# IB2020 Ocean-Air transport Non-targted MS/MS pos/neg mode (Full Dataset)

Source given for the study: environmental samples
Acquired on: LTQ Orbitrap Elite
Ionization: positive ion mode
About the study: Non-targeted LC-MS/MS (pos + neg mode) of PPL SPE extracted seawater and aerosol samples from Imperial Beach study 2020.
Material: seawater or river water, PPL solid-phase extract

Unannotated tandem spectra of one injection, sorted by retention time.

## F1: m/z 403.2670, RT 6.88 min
**weak (below 5%)** 331.209
**very strong (above 60% of base peak)** 403.267

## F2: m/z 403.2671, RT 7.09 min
**weak (below 5%)** 402.259
**medium (5-25%)** 403.228
**very strong (above 60% of base peak)** 403.267

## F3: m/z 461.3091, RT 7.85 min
**medium (5-25%)** 460.257
**very strong (above 60% of base peak)** 461.308

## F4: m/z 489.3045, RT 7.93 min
**very strong (above 60% of base peak)** 489.301

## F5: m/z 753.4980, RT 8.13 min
**weak (below 5%)** 214.249
**very strong (above 60% of base peak)** 753.495

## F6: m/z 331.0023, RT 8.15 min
**weak (below 5%)** 331.103 331.132 331.165 331.176
**medium (5-25%)** 331.053 331.205 331.233
**very strong (above 60% of base peak)** 330.232

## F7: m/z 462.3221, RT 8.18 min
**very strong (above 60% of base peak)** 251.196 350.721

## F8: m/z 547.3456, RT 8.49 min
**very strong (above 60% of base peak)** 547.344

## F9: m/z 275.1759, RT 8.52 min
**very strong (above 60% of base peak)** 251.087

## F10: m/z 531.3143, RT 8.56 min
**very strong (above 60% of base peak)** 531.312

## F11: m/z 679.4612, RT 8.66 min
**weak (below 5%)** 679.603
**very strong (above 60% of base peak)** 679.459

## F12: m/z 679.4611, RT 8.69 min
**weak (below 5%)** 679.556 679.602
**very strong (above 60% of base peak)** 679.458

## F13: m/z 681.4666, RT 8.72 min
**strong (25-60%)** 680.461
**very strong (above 60% of base peak)** 681.464

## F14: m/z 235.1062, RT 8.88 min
**weak (below 5%)** 152.042
**medium (5-25%)** 111.053
**strong (25-60%)** 151.039
**very strong (above 60% of base peak)** 235.106

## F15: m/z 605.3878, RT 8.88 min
**very strong (above 60% of base peak)** 605.385

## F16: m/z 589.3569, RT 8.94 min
**very strong (above 60% of base peak)** 589.353

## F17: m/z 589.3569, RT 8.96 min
**very strong (above 60% of base peak)** 589.354

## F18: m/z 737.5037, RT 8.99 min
**very strong (above 60% of base peak)** 737.500

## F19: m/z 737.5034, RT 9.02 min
**very strong (above 60% of base peak)** 737.501

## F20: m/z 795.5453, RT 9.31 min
**weak (below 5%)** 795.672 795.724
**very strong (above 60% of base peak)** 795.542

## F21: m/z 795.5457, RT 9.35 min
**weak (below 5%)** 795.724
**very strong (above 60% of base peak)** 795.541

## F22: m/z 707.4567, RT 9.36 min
**very strong (above 60% of base peak)** 707.453

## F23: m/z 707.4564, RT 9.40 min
**weak (below 5%)** 707.606
**very strong (above 60% of base peak)** 707.453

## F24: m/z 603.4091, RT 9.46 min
**weak (below 5%)** 561.358
**very strong (above 60% of base peak)** 603.406

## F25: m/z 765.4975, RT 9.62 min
**weak (below 5%)** 765.666
**very strong (above 60% of base peak)** 765.493

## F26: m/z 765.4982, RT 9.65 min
**weak (below 5%)** 765.612 765.667
**very strong (above 60% of base peak)** 765.494

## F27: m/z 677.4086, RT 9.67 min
**weak (below 5%)** 677.550
**very strong (above 60% of base peak)** 677.406

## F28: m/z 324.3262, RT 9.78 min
**weak (below 5%)** 324.196 324.233
**medium (5-25%)** 324.091
**very strong (above 60% of base peak)** 324.325

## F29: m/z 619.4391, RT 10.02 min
**very strong (above 60% of base peak)** 619.436

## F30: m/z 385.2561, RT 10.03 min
**weak (below 5%)** 368.389
**very strong (above 60% of base peak)** 385.256

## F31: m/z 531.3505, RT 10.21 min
**strong (25-60%)** 117.055 411.309 514.339
**very strong (above 60% of base peak)** 264.269

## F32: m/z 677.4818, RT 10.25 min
**very strong (above 60% of base peak)** 677.479

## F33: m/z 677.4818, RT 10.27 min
**weak (below 5%)** 677.622
**very strong (above 60% of base peak)** 677.478

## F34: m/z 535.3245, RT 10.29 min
**weak (below 5%)** 534.386
**strong (25-60%)** 534.281
**very strong (above 60% of base peak)** 535.325

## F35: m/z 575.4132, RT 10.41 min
**weak (below 5%)** 574.394
**medium (5-25%)** 575.290
**very strong (above 60% of base peak)** 575.412

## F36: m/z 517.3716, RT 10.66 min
**medium (5-25%)** 516.356
**very strong (above 60% of base peak)** 517.369

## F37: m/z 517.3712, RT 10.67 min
**strong (25-60%)** 516.357
**very strong (above 60% of base peak)** 517.369

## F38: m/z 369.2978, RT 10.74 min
**strong (25-60%)** 369.297 369.427
**very strong (above 60% of base peak)** 368.424

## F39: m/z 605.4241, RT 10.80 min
**very strong (above 60% of base peak)** 605.421

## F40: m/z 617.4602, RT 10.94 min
**very strong (above 60% of base peak)** 617.458

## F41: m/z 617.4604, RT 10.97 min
**weak (below 5%)** 69.069 81.069 95.085 97.101 109.101 113.839 121.100 123.079 135.116 147.117 149.132 159.115 171.041 173.131 219.136 233.154 277.864 322.147 333.200 513.378 584.732
**very strong (above 60% of base peak)** 617.467

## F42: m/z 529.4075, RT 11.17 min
**weak (below 5%)** 56.915 73.065 81.070 83.085 87.866 95.086 107.875 109.101 121.101 123.116 125.097 131.085 133.101 135.117 154.862 173.132 184.047 185.134 225.125 243.739 511.401
**very strong (above 60% of base peak)** 529.410

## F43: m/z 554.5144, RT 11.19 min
**very strong (above 60% of base peak)** 92.966 97.072 149.053 156.856 166.884 190.167 239.967 313.150 324.215 407.950 466.683

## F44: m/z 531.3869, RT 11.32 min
**medium (5-25%)** 530.398
**very strong (above 60% of base peak)** 531.386

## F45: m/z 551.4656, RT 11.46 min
**weak (below 5%)** 326.303 534.523
**very strong (above 60% of base peak)** 551.463

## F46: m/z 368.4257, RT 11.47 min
**weak (below 5%)** 324.325
**very strong (above 60% of base peak)** 368.424

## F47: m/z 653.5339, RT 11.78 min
**weak (below 5%)** 284.267 312.296 370.329 398.361
**medium (5-25%)** 269.246 297.278 311.293
**strong (25-60%)** 283.262
**very strong (above 60% of base peak)** 653.530

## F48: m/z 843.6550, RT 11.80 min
**weak (below 5%)** 242.075
**very strong (above 60% of base peak)** 843.650

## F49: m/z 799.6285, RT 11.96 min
**weak (below 5%)** 799.753 799.808
**very strong (above 60% of base peak)** 799.624

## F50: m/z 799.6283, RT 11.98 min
**weak (below 5%)** 799.755 799.808
**very strong (above 60% of base peak)** 799.624

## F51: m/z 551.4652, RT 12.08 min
**weak (below 5%)** 266.282 268.262 278.283 284.294 296.293 534.522
**very strong (above 60% of base peak)** 551.462

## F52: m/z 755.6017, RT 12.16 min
**very strong (above 60% of base peak)** 755.597

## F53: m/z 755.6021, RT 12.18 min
**very strong (above 60% of base peak)** 755.597

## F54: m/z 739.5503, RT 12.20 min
**weak (below 5%)** 120.966 121.957 122.887 147.141 164.008 166.199 183.212 185.021 195.971 305.149 311.293 312.298 335.253 336.264 368.804 427.281 428.287 484.323 615.110 697.155 697.267
**very strong (above 60% of base peak)** 739.545

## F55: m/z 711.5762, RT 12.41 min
**very strong (above 60% of base peak)** 711.572

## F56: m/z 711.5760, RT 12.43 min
**weak (below 5%)** 711.679
**very strong (above 60% of base peak)** 711.572

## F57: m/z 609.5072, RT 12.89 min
**weak (below 5%)** 255.230 284.265 311.293 326.304 354.335
**medium (5-25%)** 283.262
**very strong (above 60% of base peak)** 609.504

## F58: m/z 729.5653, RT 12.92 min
**weak (below 5%)** 319.224 321.237
**very strong (above 60% of base peak)** 729.560

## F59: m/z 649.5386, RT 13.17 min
**weak (below 5%)** 295.264 297.277 309.278 311.294
**very strong (above 60% of base peak)** 649.535

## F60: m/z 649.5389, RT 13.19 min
**weak (below 5%)** 297.278 311.293
**very strong (above 60% of base peak)** 649.535

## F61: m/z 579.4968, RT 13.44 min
**weak (below 5%)** 282.278
**very strong (above 60% of base peak)** 579.494

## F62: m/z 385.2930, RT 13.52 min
**weak (below 5%)** 385.254
**medium (5-25%)** 384.136
**very strong (above 60% of base peak)** 385.143 385.291

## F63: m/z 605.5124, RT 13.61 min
**very strong (above 60% of base peak)** 605.509
